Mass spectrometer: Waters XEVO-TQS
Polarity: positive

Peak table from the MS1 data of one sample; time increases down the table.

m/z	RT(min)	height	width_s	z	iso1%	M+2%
70.217	0.19	5.1e6	10	-	-	-
128.110	0.19	4.0e6	20	-	-	-
112.868	0.22	3.9e6	20	-	-	-
178.764	0.22	3.0e6	12	-	-	-
139.189	0.22	2.5e6	27	-	-	-
83.217	0.22	2.4e6	14	-	-	-
132.785	0.25	3.6e6	18	-	-	-
218.914	0.25	3.3e6	31	-	-	-
128.942	0.29	9.3e7	14	-	-	-
128.814	0.29	9.2e7	8	-	-	-
128.878	0.29	9.1e7	8	-	-	-
129.007	0.29	9.0e7	10	-	-	-
129.135	0.29	8.2e7	8	-	-	-
235.051	0.29	7.3e6	8	-	-	-
141.238	0.29	4.7e6	16	-	-	-
140.662	0.29	3.3e6	22	-	-	-
163.075	0.29	3.1e6	16	-	-	-
178.892	0.29	2.4e6	14	-	-	-
132.721	0.32	3.1e6	22	-	-	-
157.824	0.32	3.0e6	16	-	-	-
121.194	0.32	2.9e6	29	-	-	-
158.144	0.36	3.8e6	33	-	-	-
292.936	0.36	3.0e6	14	-	-	-
119.529	0.36	2.7e6	31	-	-	-
157.632	0.36	2.4e6	16	-	-	-
222.884	0.36	2.2e6	20	-	-	-
117.031	0.36	1.8e6	18	-	-	-
176.715	0.39	4.4e6	98	-	-	-
177.355	0.39	3.6e6	65	-	-	-
174.922	0.39	3.1e6	20	-	-	-
177.419	0.39	3.0e6	43	-	-	-
387.058	0.39	2.5e6	24	-	-	-
120.809	0.39	2.5e6	18	-	-	-
103.903	0.39	2.5e6	18	-	-	-
173.961	0.39	2.2e6	14	-	-	-
179.468	0.39	1.9e6	18	-	-	-
160.513	0.42	4.0e6	47	-	-	-
157.888	0.42	3.8e6	8	-	-	-
121.002	0.42	3.1e6	12	-	-	-
94.617	0.42	2.3e6	24	-	-	-
121.130	0.46	3.0e6	33	-	-	-
95.257	0.46	2.7e6	16	-	-	-
178.124	0.46	2.6e6	10	-	-	-
199.255	0.46	2.5e6	24	-	-	-
151.164	0.46	2.3e6	16	-	-	-
72.714	0.46	1.9e6	10	-	-	-
132.849	0.49	3.6e6	22	-	-	-
349.089	0.49	2.8e6	16	-	-	-
104.095	0.49	2.6e6	8	-	-	-
222.436	0.49	2.5e6	12	-	-	-
132.913	0.49	2.1e6	16	-	-	-
104.031	0.53	2.7e6	16	-	-	-
221.027	0.53	2.4e6	12	-	-	-
111.139	0.53	2.2e6	12	-	-	-
118.248	0.56	4.2e6	73	-	-	-
178.956	0.56	3.0e6	24	-	-	-
199.063	0.56	2.9e6	24	-	-	-
117.736	0.56	2.9e6	10	-	-	-
106.144	0.56	2.4e6	16	-	-	-
70.217	0.56	2.3e6	16	-	-	-
223.012	0.59	3.9e6	10	-	-	-
94.745	0.59	3.0e6	39	-	-	-
175.178	0.59	2.4e6	16	-	-	-
120.681	0.63	2.7e6	16	-	-	-
133.041	0.63	2.5e6	12	-	-	-
161.282	0.66	5.3e6	94	-	-	-
84.178	0.66	4.1e6	31	-	-	-
158.080	0.66	3.4e6	37	-	-	-
84.050	0.66	3.0e6	33	-	-	-
120.745	0.66	2.8e6	22	-	-	-
280.514	0.66	2.6e6	22	-	-	-
112.612	0.66	2.4e6	10	-	-	-
94.681	0.66	2.3e6	16	-	-	-
83.602	0.70	3.3e6	33	-	-	-
155.647	0.70	3.1e6	12	-	-	-
111.011	0.73	8.1e6	31	-	-	-
110.627	0.73	5.0e6	22	-	-	-
101.149	0.73	4.0e6	12	-	-	-
296.073	0.73	3.3e6	10	-	-	-
160.449	0.73	3.3e6	22	-	-	-
293.064	0.73	3.1e6	31	-	-	-
84.306	0.73	2.9e6	20	-	-	-
219.234	0.73	2.3e6	10	-	-	-
87.060	0.76	6.8e6	45	-	-	-
86.804	0.76	6.2e6	35	-	-	-
87.124	0.76	6.0e6	49	-	-	-
221.155	0.76	5.3e6	18	-	-	-
220.835	0.76	4.8e6	43	-	-	-
86.676	0.76	4.7e6	49	-	-	-
101.085	0.76	4.0e6	18	-	-	-
83.730	0.76	3.6e6	35	-	-	-
125.612	0.76	3.2e6	27	-	-	-
150.395	0.76	3.1e6	10	-	-	-
112.676	0.76	2.5e6	14	-	-	-
128.686	0.76	2.5e6	18	-	-	-
97.883	0.76	2.2e6	16	-	-	-
116.775	0.80	3.8e6	22	-	-	-
150.331	0.80	3.7e6	41	-	-	-
117.800	0.80	3.5e6	49	-	-	-
95.193	0.80	3.4e6	16	-	-	-
130.415	0.80	3.2e6	18	-	-	-
222.756	0.80	3.2e6	20	-	-	-
83.794	0.80	3.2e6	35	-	-	-
157.119	0.80	2.4e6	14	-	-	-
195.413	0.80	2.2e6	18	-	-	-
99.548	0.83	6.6e6	94	-	-	-
221.091	0.83	4.6e6	39	-	-	-
221.219	0.83	4.2e6	20	-	-	-
220.707	0.83	4.0e6	22	-	-	-
98.075	0.83	3.8e6	18	-	-	-
220.963	0.83	3.7e6	24	-	-	-
223.012	0.83	3.3e6	8	-	-	-
95.257	0.83	2.9e6	14	-	-	-
69.640	0.83	2.8e6	33	-	-	-
223.845	0.87	6.7e6	33	-	-	-
83.858	0.87	4.1e6	49	-	-	-
128.110	0.87	3.7e6	24	-	-	-
83.922	0.87	3.6e6	33	-	-	-
223.268	0.87	3.5e6	24	-	-	-
157.760	0.87	3.4e6	20	-	-	-
84.882	0.87	3.3e6	33	-	-	-
84.114	0.87	3.1e6	29	-	-	-
128.174	0.87	3.1e6	12	-	-	-
220.515	0.87	2.7e6	10	-	-	-
100.829	0.87	2.5e6	18	-	-	-
87.188	0.90	6.3e6	35	-	-	-
223.781	0.90	6.2e6	59	-	-	-
86.932	0.90	5.6e6	29	-	-	-
85.843	0.90	4.8e6	71	-	-	-
223.140	0.90	4.0e6	12	-	-	-
84.818	0.90	3.3e6	22	-	-	-
85.523	0.90	3.2e6	16	-	-	-
122.218	0.90	3.1e6	10	-	-	-
266.811	0.90	2.2e6	24	-	-	-
102.366	0.93	5.8e6	27	-	-	-
70.089	0.93	4.0e6	12	-	-	-
149.627	0.93	3.7e6	55	-	-	-
123.243	0.93	3.6e6	12	-	-	-
116.070	0.93	3.5e6	39	-	-	-
138.869	0.93	3.1e6	35	-	-	-
94.553	0.93	2.5e6	27	-	-	-
224.229	0.97	6.7e6	69	-	-	-
87.252	0.97	5.5e6	31	-	-	-
85.907	0.97	5.3e6	71	-	-	-
134.066	0.97	4.6e6	45	-	-	-
117.287	0.97	4.2e6	22	-	-	-
134.194	0.97	4.0e6	22	-	-	-
87.316	0.97	3.8e6	27	-	-	-
223.653	0.97	3.4e6	39	-	-	-
224.485	0.97	3.2e6	31	-	-	-
117.671	0.97	2.7e6	37	-	-	-
125.740	0.97	2.6e6	22	-	-	-
223.973	1.00	5.8e6	102	-	-	-
86.035	1.00	5.1e6	63	-	-	-
84.242	1.00	3.9e6	37	-	-	-
127.982	1.00	3.8e6	20	-	-	-
224.421	1.00	3.8e6	43	-	-	-
83.666	1.00	3.6e6	29	-	-	-
178.572	1.00	3.0e6	18	-	-	-
222.436	1.00	2.5e6	16	-	-	-
224.037	1.04	6.7e6	27	-	-	-
224.293	1.04	6.2e6	82	-	-	-
100.957	1.04	4.1e6	29	-	-	-
134.258	1.04	3.6e6	27	-	-	-
139.125	1.04	3.6e6	20	-	-	-
293.000	1.04	2.8e6	18	-	-	-
224.357	1.07	5.5e6	67	-	-	-
178.444	1.07	5.0e6	49	-	-	-
101.149	1.07	4.5e6	22	-	-	-
129.135	1.07	3.9e6	31	-	-	-
85.010	1.07	3.8e6	33	-	-	-
179.084	1.07	3.7e6	33	-	-	-
101.277	1.07	3.5e6	49	-	-	-
181.582	1.07	3.4e6	14	-	-	-
223.589	1.07	3.0e6	22	-	-	-
101.213	1.07	3.0e6	39	-	-	-
145.465	1.07	2.8e6	18	-	-	-
116.006	1.07	2.6e6	14	-	-	-
131.184	1.10	2.1e7	12	-	-	-
131.120	1.10	1.9e7	16	-	-	-
131.248	1.10	1.8e7	12	-	-	-
131.056	1.10	1.7e7	12	-	-	-
131.312	1.10	1.6e7	14	-	-	-
130.928	1.10	1.4e7	14	-	-	-
131.376	1.10	1.1e7	69	-	-	-
177.611	1.10	7.1e6	29	-	-	-
238.829	1.10	6.1e6	16	-	-	-
224.101	1.10	6.1e6	69	-	-	-
131.440	1.10	5.8e6	22	-	-	-
224.165	1.10	5.5e6	73	-	-	-
238.957	1.10	5.5e6	16	-	-	-
239.021	1.10	5.2e6	8	-	-	-
239.149	1.10	4.6e6	12	-	-	-
122.923	1.10	4.0e6	24	-	-	-
239.341	1.10	3.9e6	16	-	-	-
141.366	1.10	3.8e6	18	-	-	-
239.213	1.10	3.4e6	18	-	-	-
133.809	1.10	3.3e6	33	-	-	-
101.021	1.10	3.3e6	45	-	-	-
103.711	1.10	3.1e6	14	-	-	-
98.203	1.10	3.1e6	18	-	-	-
223.076	1.10	2.9e6	10	-	-	-
223.204	1.10	2.8e6	31	-	-	-
122.667	1.10	2.8e6	20	-	-	-
223.909	1.14	6.0e6	75	-	-	-
134.130	1.14	4.2e6	29	-	-	-
112.740	1.14	4.0e6	8	-	-	-
113.637	1.14	4.0e6	33	-	-	-
133.745	1.14	3.3e6	24	-	-	-
292.872	1.14	3.2e6	20	-	-	-
134.002	1.14	3.2e6	22	-	-	-
142.711	1.17	4.7e6	14	-	-	-
179.212	1.17	4.5e6	22	-	-	-
179.276	1.17	4.1e6	20	-	-	-
236.972	1.17	3.9e6	14	-	-	-
138.804	1.17	3.7e6	29	-	-	-
101.085	1.17	3.3e6	31	-	-	-
126.381	1.17	3.2e6	22	-	-	-
238.893	1.17	3.2e6	14	-	-	-
97.755	1.17	3.0e6	12	-	-	-
227.175	1.21	7.4e7	8	-	-	-
226.982	1.21	7.3e7	8	-	-	-
227.303	1.21	7.2e7	8	-	-	-
227.239	1.21	7.0e7	8	-	-	-
227.046	1.21	7.0e7	8	-	-	-
227.110	1.21	6.9e7	6	-	-	-
226.918	1.21	6.8e7	8	-	-	-
227.367	1.21	6.5e7	8	-	-	-
226.854	1.21	6.2e7	8	-	-	-
226.790	1.21	6.2e7	8	-	-	-
227.431	1.21	5.3e7	8	-	-	-
226.726	1.21	4.9e7	8	-	-	-
227.495	1.21	4.0e7	8	-	-	-
226.662	1.21	3.6e7	6	-	-	-
228.327	1.21	8.5e6	6	-	-	-
178.956	1.21	4.4e6	39	-	-	-
179.020	1.21	4.3e6	31	-	-	-
122.987	1.21	4.2e6	14	-	-	-
149.307	1.21	4.0e6	31	-	-	-
124.075	1.21	3.6e6	22	-	-	-
133.938	1.21	3.4e6	24	-	-	-
129.199	1.21	3.1e6	18	-	-	-
179.340	1.21	2.8e6	16	-	-	-
293.320	1.21	2.6e6	18	-	-	-
58.753	1.24	4.6e6	35	-	-	-
59.265	1.24	3.8e6	41	-	-	-
103.967	1.24	3.0e6	10	-	-	-
98.075	1.24	2.6e6	16	-	-	-
130.543	1.27	1.0e7	24	-	-	-
85.651	1.27	5.5e6	51	-	-	-
85.779	1.27	5.1e6	63	-	-	-
126.253	1.27	4.6e6	39	-	-	-
58.689	1.27	3.5e6	45	-	-	-
130.479	1.27	3.2e6	31	-	-	-
283.139	1.31	7.2e6	12	-	-	-
283.011	1.31	5.0e6	12	-	-	-
86.227	1.31	4.8e6	71	-	-	-
283.203	1.31	4.8e6	8	-	-	-
283.075	1.31	4.6e6	16	-	-	-
86.291	1.31	4.4e6	55	-	-	-
86.868	1.31	4.4e6	14	-	-	-
283.331	1.31	3.8e6	12	-	-	-
195.029	1.34	8.3e6	67	-	-	-
195.221	1.34	8.1e6	33	-	-	-
194.965	1.34	7.9e6	14	-	-	-
194.453	1.34	6.8e6	49	-	-	-
110.691	1.34	5.5e6	43	-	-	-
85.587	1.34	5.1e6	55	-	-	-
293.064	1.34	4.8e6	16	-	-	-
222.948	1.34	4.0e6	33	-	-	-
58.817	1.34	4.0e6	43	-	-	-
95.001	1.34	3.8e6	16	-	-	-
221.219	1.34	3.5e6	12	-	-	-
178.892	1.34	3.5e6	20	-	-	-
122.795	1.34	2.9e6	18	-	-	-
131.312	1.38	1.7e7	31	-	-	-
131.440	1.38	7.7e6	35	-	-	-
194.581	1.38	7.5e6	22	-	-	-
195.093	1.38	7.1e6	61	-	-	-
194.901	1.38	6.8e6	39	-	-	-
195.349	1.38	6.7e6	65	-	-	-
195.285	1.38	6.6e6	49	-	-	-
195.157	1.38	6.3e6	108	-	-	-
194.709	1.38	5.9e6	51	-	-	-
194.645	1.38	5.7e6	65	-	-	-
327.512	1.38	4.9e6	16	-	-	-
174.217	1.38	4.5e6	22	-	-	-
178.764	1.38	4.4e6	14	-	-	-
195.413	1.38	4.1e6	33	-	-	-
223.653	1.38	4.0e6	22	-	-	-
94.873	1.38	3.8e6	71	-	-	-
143.159	1.38	3.6e6	12	-	-	-
69.896	1.38	3.5e6	41	-	-	-
69.832	1.38	3.4e6	8	-	-	-
128.942	1.38	2.9e6	10	-	-	-
86.099	1.41	5.8e6	63	-	-	-
125.740	1.41	5.4e6	22	-	-	-
125.805	1.41	5.3e6	53	-	-	-
328.152	1.41	5.1e6	12	-	-	-
125.869	1.41	4.8e6	45	-	-	-
112.228	1.41	4.8e6	41	-	-	-
223.717	1.41	4.7e6	69	-	-	-
327.896	1.41	4.2e6	12	-	-	-
328.024	1.41	3.9e6	12	-	-	-
86.163	1.41	3.9e6	61	-	-	-
327.768	1.41	3.9e6	10	-	-	-
110.627	1.41	3.7e6	16	-	-	-
239.021	1.41	3.4e6	14	-	-	-
95.065	1.41	3.3e6	65	-	-	-
111.075	1.44	7.7e6	47	-	-	-
171.272	1.44	3.8e6	31	-	-	-
132.913	1.44	3.6e6	22	-	-	-
122.859	1.44	3.5e6	41	-	-	-
520.101	1.48	7.4e6	8	-	-	-
126.061	1.48	6.2e6	18	-	-	-
138.740	1.48	5.4e6	14	-	-	-
85.715	1.48	4.6e6	63	-	-	-
113.701	1.48	4.5e6	69	-	-	-
59.009	1.48	4.3e6	51	-	-	-
327.128	1.48	4.3e6	10	-	-	-
59.137	1.48	4.2e6	73	-	-	-
174.089	1.48	3.8e6	29	-	-	-
123.243	1.48	3.8e6	24	-	-	-
138.100	1.48	2.9e6	16	-	-	-
193.684	1.51	9.8e6	35	-	-	-
59.073	1.51	5.0e6	51	-	-	-
139.125	1.51	4.4e6	29	-	-	-
138.036	1.51	3.4e6	12	-	-	-
137.972	1.51	3.2e6	8	-	-	-
174.281	1.51	2.8e6	18	-	-	-
130.928	1.55	1.5e7	29	-	-	-
128.238	1.55	6.5e6	12	-	-	-
174.153	1.55	5.5e6	27	-	-	-
223.204	1.55	4.1e6	18	-	-	-
123.179	1.55	4.0e6	59	-	-	-
112.612	1.55	3.9e6	14	-	-	-
126.189	1.55	3.7e6	43	-	-	-
129.071	1.58	4.7e6	35	-	-	-
146.361	1.58	4.3e6	35	-	-	-
194.005	1.61	1.3e7	31	-	-	-
193.876	1.61	1.3e7	41	-	-	-
194.325	1.61	1.1e7	41	-	-	-
194.197	1.61	1.1e7	41	-	-	-
194.389	1.61	1.0e7	39	-	-	-
193.748	1.61	9.4e6	29	-	-	-
217.057	1.61	6.4e6	16	-	-	-
193.620	1.61	6.4e6	59	-	-	-
194.517	1.61	4.4e6	43	-	-	-
139.061	1.61	3.9e6	29	-	-	-
134.002	1.61	3.5e6	18	-	-	-
128.878	1.61	3.4e6	39	-	-	-
193.941	1.65	1.4e7	29	-	-	-
194.261	1.65	1.4e7	37	-	-	-
194.133	1.65	1.3e7	41	-	-	-
194.069	1.65	1.2e7	43	-	-	-
193.812	1.65	1.1e7	29	-	-	-
193.556	1.65	5.8e6	14	-	-	-
171.336	1.65	4.7e6	31	-	-	-
58.945	1.65	4.4e6	67	-	-	-
237.612	1.65	4.1e6	12	-	-	-
174.345	1.65	3.8e6	16	-	-	-
222.372	1.65	3.4e6	22	-	-	-
216.929	1.65	3.3e6	12	-	-	-
122.346	1.68	4.0e6	39	-	-	-
141.238	1.68	3.9e6	55	-	-	-
86.996	1.72	1.5e7	14	-	-	-
87.252	1.72	1.3e7	16	-	-	-
86.932	1.72	1.3e7	22	-	-	-
87.124	1.72	1.2e7	14	-	-	-
87.060	1.72	1.1e7	20	-	-	-
86.676	1.72	1.0e7	14	-	-	-
86.804	1.72	9.8e6	24	-	-	-
87.316	1.72	8.4e6	18	-	-	-
356.837	1.72	6.7e6	63	-	-	-
126.125	1.72	6.1e6	55	-	-	-
85.971	1.72	5.9e6	77	-	-	-
237.676	1.72	4.8e6	41	-	-	-
238.188	1.72	4.5e6	20	-	-	-
126.253	1.72	4.1e6	8	-	-	-
103.903	1.72	4.1e6	67	-	-	-
97.947	1.72	3.6e6	16	-	-	-
462.288	1.75	1.9e7	47	-	-	-
400.952	1.75	8.3e6	67	-	-	-
401.272	1.75	7.8e6	69	-	-	-
125.933	1.75	6.3e6	12	-	-	-
125.997	1.75	5.8e6	41	-	-	-
222.820	1.75	5.0e6	31	-	-	-
173.705	1.75	3.3e6	14	-	-	-
239.085	1.75	3.2e6	16	-	-	-
453.260	1.78	2.1e7	8	-	-	-
453.196	1.78	1.9e7	8	-	-	-
453.452	1.78	1.7e7	8	-	-	-
453.132	1.78	1.7e7	8	-	-	-
453.324	1.78	1.7e7	8	-	-	-
453.388	1.78	1.6e7	8	-	-	-
453.068	1.78	1.6e7	8	-	-	-
462.352	1.78	1.5e7	49	-	-	-
462.416	1.78	1.5e7	49	-	-	-
453.516	1.78	1.5e7	8	-	-	-
453.004	1.78	1.4e7	8	-	-	-
